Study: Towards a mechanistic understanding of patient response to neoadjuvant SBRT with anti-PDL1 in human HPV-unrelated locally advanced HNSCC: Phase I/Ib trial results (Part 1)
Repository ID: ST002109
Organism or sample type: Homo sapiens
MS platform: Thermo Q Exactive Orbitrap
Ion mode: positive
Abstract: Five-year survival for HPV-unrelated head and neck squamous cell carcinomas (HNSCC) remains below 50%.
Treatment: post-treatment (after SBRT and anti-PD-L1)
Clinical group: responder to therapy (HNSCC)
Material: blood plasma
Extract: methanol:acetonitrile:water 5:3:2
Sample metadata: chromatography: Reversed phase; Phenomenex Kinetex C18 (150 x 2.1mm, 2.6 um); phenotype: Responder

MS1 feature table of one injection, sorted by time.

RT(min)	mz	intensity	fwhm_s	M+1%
3.30	429.089	1.3e4	4	-
3.30	201.096	1.2e4	3	-
3.30	238.130	1.1e5	55	-
3.30	113.060	5.1e4	7	-
3.30	86.037	3.1e4	5	-
3.30	142.050	1.7e4	7	-
3.30	131.053	1.6e4	25	-
3.30	76.060	1.6e4	3	-
3.30	132.066	1.6e4	6	-
3.30	73.066	1.5e4	10	-
3.30	222.099	1.4e4	4	-
3.31	268.263	1.7e4	6	-
3.31	297.242	1.3e4	5	-
3.32	638.337	5.4e4	3	-
3.32	643.292	3.3e4	2	-
3.32	83.487	3.3e4	3	-
3.32	621.310	2.2e4	2	-
3.32	98.024	1.7e4	5	-
3.32	84.068	1.7e4	3	-
3.33	86.072	2.4e4	20	-
3.33	86.074	1.6e4	6	-
3.33	186.131	1.5e4	16	-
3.34	87.056	2.2e5	10	-
3.34	117.030	8.0e4	11	-
3.34	129.122	2.2e4	3	-
3.34	137.107	2.1e4	7	-
3.34	159.113	1.8e4	15	-
3.34	152.071	1.7e4	6	-
3.34	205.017	1.6e4	6	-
3.34	94.041	1.5e4	3	-
3.34	70.049	1.4e4	6	-
3.34	96.081	1.4e4	2	-
3.35	114.067	2.4e5	37	-
3.35	84.058	2.3e5	33	-
3.35	92.035	1.1e5	12	-
3.35	73.041	1.0e5	17	-
3.35	88.040	6.7e4	29	-
3.35	172.072	6.4e4	11	-
3.35	89.072	4.5e4	29	-
3.35	109.059	2.5e4	6	-
3.35	89.508	2.4e4	10	-
3.35	156.066	1.5e4	6	-
3.35	117.103	1.4e4	3	-
3.36	141.079	9.5e4	50	-
3.36	198.087	8.3e4	29	-
3.36	133.061	6.4e4	28	-
3.36	155.093	4.9e4	16	-
3.36	168.113	4.5e4	6	-
3.36	220.083	4.1e4	3	-
3.36	181.145	3.9e4	20	-
3.36	149.045	3.4e4	8	-
3.36	118.070	3.1e4	14	-
3.36	116.046	2.8e4	16	-
3.36	166.081	2.3e4	8	-
3.36	169.108	2.2e4	16	-
3.36	165.983	2.0e4	5	-
3.36	167.931	1.8e4	4	-
3.36	91.051	1.6e4	3	-
3.37	667.176	4.3e4	27	-
3.37	143.034	3.9e4	6	-
3.37	142.086	3.5e4	31	-
3.37	158.081	1.6e4	16	-
3.37	197.103	2.6e5	33	-
3.37	124.040	5.2e4	36	-
3.37	126.079	4.2e4	8	-
3.37	389.111	4.0e4	17	-
3.37	283.263	3.9e4	11	-
3.37	97.060	2.3e4	12	-
3.37	151.087	2.3e4	21	-
3.37	148.051	2.2e4	8	-
3.37	256.263	2.2e4	10	-
3.37	135.055	1.9e4	3	-
3.37	224.012	1.6e4	4	-
3.37	126.093	1.4e4	3	-
3.37	85.062	1.4e4	3	-
3.38	118.050	1.7e5	45	-
3.38	97.053	3.5e4	2	-
3.38	115.076	2.0e4	7	-
3.38	102.068	1.8e4	12	-
3.38	97.072	1.7e4	5	-
3.38	99.069	1.6e4	7	-
3.38	74.048	1.8e5	29	-
3.38	98.080	6.3e4	17	-
3.38	100.027	4.4e4	28	-
3.38	155.069	3.2e4	29	-
3.38	110.080	2.4e4	5	-
3.38	219.107	2.0e4	4	-
3.38	224.068	1.9e4	4	-
3.38	115.123	1.8e4	3	-
3.38	155.056	1.7e4	7	-
3.38	109.102	1.5e4	5	-
3.39	161.078	2.4e4	5	-
3.39	71.025	2.1e4	11	-
3.39	135.075	1.8e4	8	-
3.39	85.053	1.7e4	3	-
3.39	208.083	1.5e4	2	-
3.40	181.085	2.1e4	4	-
3.40	184.957	1.8e4	3	-
3.40	102.055	1.2e5	33	-
3.40	72.065	6.8e4	33	-
3.40	79.043	5.5e4	8	-
3.40	86.037	4.5e4	3	-
3.40	130.086	3.8e4	32	-
3.40	97.053	3.3e4	4	-
3.40	101.048	3.3e4	11	-
3.40	85.048	2.6e4	15	-
3.40	106.053	2.6e4	5	-
3.40	178.072	1.9e4	14	-
3.41	104.071	2.8e4	21	-
3.41	73.049	2.5e4	13	-
3.41	269.211	1.7e4	5	-
3.41	82.639	3.2e4	9	-
3.41	704.577	2.3e4	6	-
3.41	107.048	2.0e4	9	-
3.41	205.017	1.6e4	4	-
3.42	138.103	2.3e5	28	8
3.42	167.129	9.0e4	17	-
3.42	128.082	8.0e4	29	-
3.42	170.092	5.2e4	30	-
3.42	116.058	4.8e4	16	-
3.42	189.077	3.4e4	13	-
3.42	114.043	3.3e4	30	-
3.42	199.180	2.3e4	24	-
3.42	121.040	2.0e4	10	-
3.42	99.043	1.6e4	5	-
3.42	109.522	1.6e4	3	-
3.43	146.980	2.4e5	20	-
3.43	783.571	1.3e5	5	-
3.43	310.310	9.4e4	3	-
3.43	136.022	6.1e4	28	-
3.43	416.364	5.7e4	2	-
3.43	554.176	4.4e4	5	-
3.43	169.145	4.2e4	12	-
3.43	127.106	3.9e4	13	-
3.43	805.554	2.5e4	6	-
3.43	735.571	2.5e4	4	-
3.43	775.603	2.3e4	6	-
3.43	595.136	2.0e4	7	-
3.43	146.118	4.2e4	4	-
3.43	807.571	3.2e4	6	-
3.43	796.581	2.8e4	4	-
3.43	150.128	2.7e4	10	-
3.43	100.113	2.6e4	21	-
3.43	268.263	2.5e4	13	-
3.43	770.566	2.3e4	5	-
3.43	213.142	1.7e4	5	-
3.44	142.061	1.8e5	29	-
3.44	268.104	9.2e4	37	-
3.44	143.931	7.2e4	29	-
3.44	157.061	6.0e4	30	-
3.44	145.061	5.4e4	17	-
3.44	224.063	4.9e4	31	-
3.44	158.092	4.9e4	16	-
3.44	66.035	4.1e4	29	-
3.44	521.136	3.4e4	22	-
3.44	86.037	3.1e4	7	-
3.44	164.095	2.6e4	7	-
3.44	156.065	1.5e4	3	-
3.44	67.030	4.9e4	25	-
3.44	155.101	3.2e4	28	-
3.44	322.078	2.5e4	8	-
3.44	83.082	2.5e4	4	-
3.44	178.117	2.1e4	6	-
3.45	628.194	3.8e4	6	-
3.45	83.081	3.6e4	4	-
3.45	116.107	2.7e4	18	-
3.45	224.012	2.6e4	4	-
3.45	199.988	1.9e4	3	-
3.46	99.092	2.1e5	17	-
3.46	72.082	1.2e5	17	-
3.46	86.080	1.1e5	15	-
3.46	142.098	7.1e4	15	-
3.46	101.108	7.0e4	5	-
3.46	90.977	6.2e4	9	-
3.46	179.129	5.2e4	27	-
3.46	126.030	4.9e4	12	-
3.46	113.091	4.0e4	9	-
3.46	111.021	3.8e4	8	-
3.46	142.134	3.6e4	9	-
3.46	96.045	3.5e4	26	-
3.46	179.056	3.4e4	8	-
3.46	75.064	3.3e4	12	-
3.46	206.140	3.1e4	10	-
3.46	144.077	3.0e4	12	-
3.46	122.035	2.6e4	15	-
3.46	137.107	2.6e4	6	-
3.46	281.165	2.4e4	18	-
3.46	127.074	2.4e4	32	-
3.46	147.079	2.3e4	4	-
3.46	208.156	2.2e4	10	-
3.46	152.101	2.0e4	6	-
3.46	170.096	2.0e4	21	-
3.46	196.156	2.0e4	4	-
3.46	768.550	2.0e4	6	-
3.46	85.053	1.8e4	4	-
3.46	102.068	1.8e4	3	-
3.46	86.074	1.7e4	6	-
3.46	109.051	1.6e4	2	-
3.46	109.102	1.5e4	4	-
3.46	92.038	1.5e4	3	-
3.46	165.114	1.4e5	28	-
3.46	355.070	6.3e4	10	-
3.46	463.130	6.2e4	34	-
3.46	183.088	4.8e4	29	-
3.46	204.124	4.1e4	24	-
3.46	108.081	3.0e4	7	-
3.46	234.098	2.4e4	16	-
3.46	206.067	1.6e4	3	-
3.47	194.140	4.7e4	16	-
3.47	89.507	3.7e4	8	-
3.47	127.123	3.3e4	16	-
3.48	611.167	2.0e4	17	-
3.49	110.522	1.9e4	5	-
3.49	138.055	2.3e4	25	-
3.49	96.081	1.9e4	6	-
3.50	668.176	2.9e4	23	-
3.50	537.149	2.8e4	30	-
3.50	159.113	1.9e4	6	-
3.50	119.019	1.9e4	8	-
3.50	297.242	1.9e4	6	-
3.50	124.059	1.8e4	4	-
3.50	555.176	1.6e4	6	-
3.50	298.082	2.2e4	15	-
3.51	81.054	2.1e4	3	-
3.52	772.584	2.7e4	8	-
3.52	735.572	2.7e4	4	-
3.52	629.194	2.6e4	5	-
3.52	150.128	2.4e4	5	-
3.52	213.142	2.2e4	6	-
3.52	282.279	1.7e4	3	-
3.52	137.058	4.3e4	29	-
3.52	97.053	2.9e4	10	-
3.52	148.074	2.8e4	26	-
3.52	75.032	2.6e4	15	-
3.52	126.075	2.2e4	28	-
3.52	85.048	2.1e4	4	-
3.52	239.104	2.1e4	10	-
3.52	158.154	1.9e4	25	-
3.52	168.066	1.7e4	6	-
3.52	164.106	1.6e4	4	-
3.52	281.052	1.4e4	3	-
3.52	122.048	1.3e4	4	-
3.53	225.060	3.8e4	28	-
3.53	192.088	3.4e4	4	-
3.53	202.072	3.3e4	25	-
3.53	243.135	3.0e4	5	-
3.53	299.258	2.7e4	25	-
3.53	135.075	2.3e4	14	-
3.53	253.216	2.1e4	8	-
3.53	208.083	2.0e4	9	-
3.53	106.053	1.8e4	5	-
3.53	136.070	1.7e4	3	-
3.53	336.326	2.3e5	3	30
3.54	84.068	2.4e4	6	-
3.54	168.096	1.9e4	5	-
3.54	374.099	1.9e4	7	-
3.54	259.130	1.9e4	3	-
3.54	153.127	1.4e4	4	-
3.54	369.351	1.2e5	7	28
3.54	586.273	4.2e4	4	-
3.55	86.037	3.0e4	3	-
3.55	595.156	2.8e4	3	-
3.55	269.211	1.9e4	4	-
3.55	429.089	1.7e4	4	-
3.56	156.066	1.1e4	2	-
3.56	299.139	3.6e4	3	-
3.57	585.270	1.2e5	3	-
3.57	584.263	4.9e4	3	-
3.57	788.608	3.7e4	4	-
3.57	158.071	1.9e4	2	-
3.57	617.474	1.5e4	4	-
3.59	147.079	3.4e4	11	-
3.59	164.094	2.8e4	11	-
3.59	148.051	2.8e4	16	-
3.59	413.266	2.7e4	2	-
3.59	149.071	2.6e4	28	-
3.59	281.165	2.3e4	13	-
3.59	153.066	2.1e4	25	-
3.59	228.124	2.1e4	5	-
3.59	212.093	2.0e4	3	-
3.59	135.055	1.8e4	6	-
3.59	629.194	1.5e4	3	-
3.59	96.069	2.5e5	21	-
3.59	163.061	8.4e4	16	-
3.59	151.061	7.2e4	28	-
3.59	182.092	6.9e4	29	-
3.59	149.023	5.1e4	28	-
3.59	162.103	4.7e4	17	-
3.59	165.031	4.3e4	36	-
3.59	391.284	3.7e4	8	-
3.59	82.638	3.4e4	7	-
3.59	136.083	3.1e4	30	-
3.59	164.069	2.2e4	28	-
3.59	180.113	2.2e4	19	-
3.60	177.113	1.9e5	28	-
3.60	125.082	1.3e5	33	-
3.60	126.055	5.7e4	13	-
3.60	180.090	4.7e4	17	-
3.60	138.086	4.6e4	24	-
3.60	209.103	3.7e4	14	-
3.60	447.117	3.2e4	24	-
3.60	215.104	3.0e4	18	-
3.60	154.086	3.0e4	4	-
3.60	322.078	2.7e4	4	-
3.60	611.167	2.6e4	7	-
3.60	129.055	2.5e4	28	-
3.60	206.067	2.4e4	13	-
3.60	81.054	2.4e4	7	-
3.60	595.135	2.1e4	8	-
3.60	152.101	1.9e4	6	-
3.60	111.021	1.8e4	2	-
3.60	118.040	1.8e4	6	-
3.60	73.066	1.8e4	5	-
3.60	86.074	1.6e4	6	-
3.60	158.154	1.6e4	4	-
3.60	128.058	9.9e4	8	-
3.60	176.093	9.5e4	29	-
3.60	86.037	4.1e4	5	-
3.60	143.045	3.3e4	9	-
3.60	231.135	2.9e4	27	-
3.60	794.565	2.4e4	3	-
3.60	184.957	1.8e4	3	-
3.61	82.053	2.0e5	33	-
3.61	125.084	5.6e4	25	-
3.61	123.043	3.4e4	28	-
3.61	756.551	2.3e4	4	-
3.61	87.045	1.9e4	8	-
3.61	75.032	1.7e4	5	-
3.62	151.098	2.3e5	28	-
3.62	70.066	1.8e5	7	-
3.62	129.066	1.8e5	32	-
3.62	127.087	1.7e5	28	-
3.62	117.022	7.2e4	4	-
3.62	98.061	7.1e4	29	-
3.62	192.124	6.1e4	5	-
3.62	139.098	5.8e4	11	-
3.62	128.046	5.2e4	10	-
3.62	139.087	5.0e4	29	-
3.62	119.082	3.6e4	29	-
3.62	191.129	3.2e4	16	-
3.62	100.087	3.0e4	28	-
3.62	119.019	2.7e4	8	-
3.62	217.120	1.7e4	6	-
3.62	106.040	5.3e4	16	-
3.62	99.019	5.2e4	16	-
3.62	101.061	4.6e4	17	-
3.62	103.087	3.5e4	11	-
3.62	86.085	3.3e4	11	-
3.63	100.059	2.4e5	28	-
3.63	105.045	1.1e5	17	-
3.63	96.064	6.6e4	17	-
3.63	82.043	6.5e4	19	-
3.63	99.075	6.1e4	11	-
3.63	109.064	4.4e4	27	-
3.63	138.995	4.4e4	6	-
3.63	83.040	4.0e4	25	-
3.63	160.087	3.6e4	11	-
3.63	169.977	3.2e4	11	-
3.63	70.030	2.8e4	29	-
3.63	108.064	2.7e4	15	-
3.63	108.045	1.9e4	10	-
3.63	356.070	1.9e4	10	-
3.63	139.074	2.3e5	33	-
3.63	182.985	1.8e5	14	-
3.63	86.044	1.7e5	29	-
3.63	86.061	1.3e5	33	-
3.63	174.090	1.2e5	29	-
3.63	137.071	6.8e4	17	-
3.63	133.051	6.8e4	13	-
3.63	174.077	5.4e4	19	-
3.63	142.110	4.5e4	25	-
3.63	186.077	4.2e4	13	-
3.63	136.074	4.1e4	25	-
3.63	128.071	4.0e4	31	-
3.63	168.040	3.8e4	17	-
3.63	241.119	3.2e4	20	-
3.63	124.063	3.1e4	28	-
3.63	121.051	2.9e4	19	-
3.63	224.012	2.6e4	9	-
3.63	230.103	2.6e4	16	-
3.63	221.140	2.3e4	11	-
3.63	157.097	2.1e4	27	-
3.63	159.113	1.8e4	3	-
3.64	167.093	2.0e5	29	-
3.64	445.120	1.2e5	26	42
3.64	193.108	1.2e5	29	-
3.64	150.090	9.8e4	28	-
3.64	519.139	9.3e4	31	51
3.64	206.104	8.1e4	26	-
3.64	162.090	8.1e4	20	-
3.64	133.064	6.9e4	28	-
3.64	140.058	5.1e4	15	-
3.64	187.098	5.0e4	26	-
3.64	232.119	4.0e4	12	-
3.64	225.098	3.9e4	30	-
3.64	125.035	2.8e4	22	-
3.64	178.072	2.7e4	16	-
3.64	245.114	2.4e4	8	-
3.64	201.101	2.2e4	15	-
3.64	201.096	2.1e4	4	-
